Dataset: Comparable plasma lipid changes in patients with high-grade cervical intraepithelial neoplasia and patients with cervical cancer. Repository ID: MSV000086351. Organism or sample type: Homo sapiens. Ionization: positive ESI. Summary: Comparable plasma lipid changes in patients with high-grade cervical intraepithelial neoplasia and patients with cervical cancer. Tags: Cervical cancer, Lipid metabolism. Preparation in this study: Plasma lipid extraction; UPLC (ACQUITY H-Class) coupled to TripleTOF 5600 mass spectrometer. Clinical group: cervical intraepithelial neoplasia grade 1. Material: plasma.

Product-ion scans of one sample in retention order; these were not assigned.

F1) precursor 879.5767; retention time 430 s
[184.072, 4]
[442.163, 4]
[876.817, 8]
[879.564, 97]
[879.576, 100]
[879.589, 69]

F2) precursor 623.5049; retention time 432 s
[131.083, 5]
[614.936, 11]
[623.505, 100]

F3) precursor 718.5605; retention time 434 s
[125.003, 6]
[184.069, 6]
[596.797, 6]
[674.909, 13]
[718.552, 100]

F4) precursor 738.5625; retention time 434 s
[184.071, 4]
[676.947, 4]
[685.625, 4]
[693.535, 4]
[694.786, 4]
[694.860, 8]
[695.292, 4]
[738.555, 75]
[738.562, 50]
[738.570, 100]

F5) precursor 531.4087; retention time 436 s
[57.078, 8]
[59.061, 8]
[345.210, 8]
[348.257, 8]
[402.238, 8]
[425.854, 8]
[430.145, 8]
[443.891, 8]
[444.272, 8]
[450.278, 8]
[467.053, 8]
[531.407, 100]

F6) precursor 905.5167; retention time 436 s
[905.459, 26]
[905.477, 60]
[905.485, 100]
[905.493, 53]
[905.506, 79]
[905.519, 74]
[905.528, 61]
[905.540, 56]
[905.553, 30]
[905.562, 26]
[905.578, 13]
[905.668, 17]
[905.681, 30]
[905.693, 30]
[905.702, 52]
[905.710, 47]
[905.723, 22]
[905.740, 21]

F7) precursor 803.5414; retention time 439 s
[780.526, 18]
[780.566, 14]
[803.540, 100]
[803.548, 73]

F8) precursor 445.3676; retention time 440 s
[59.062, 23]
[139.074, 18]
[193.092, 14]
[289.282, 14]
[307.291, 14]
[428.374, 18]
[445.363, 100]
[445.372, 93]

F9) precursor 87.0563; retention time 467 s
[58.071, 3]
[59.048, 10]
[59.054, 13]
[59.059, 6]
[59.069, 3]
[60.057, 3]
[69.043, 3]
[69.071, 3]
[70.029, 3]
[70.036, 3]
[87.054, 100]
[87.057, 84]

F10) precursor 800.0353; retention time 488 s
[799.880, 11]
[799.995, 17]
[800.007, 100]
[800.015, 89]
[800.031, 89]
[800.039, 89]
[800.047, 83]
[800.495, 11]
[800.507, 17]
[800.515, 28]
[800.523, 33]
[800.531, 44]

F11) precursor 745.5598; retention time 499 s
[184.073, 9]
[690.545, 9]
[712.549, 9]
[745.554, 100]
[745.566, 100]

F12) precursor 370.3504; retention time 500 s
[73.069, 3]
[123.113, 6]
[161.133, 6]
[307.863, 3]
[313.324, 3]
[329.070, 3]
[335.256, 3]
[353.173, 3]
[353.256, 3]
[353.306, 3]
[353.335, 3]
[353.357, 3]
[370.350, 100]
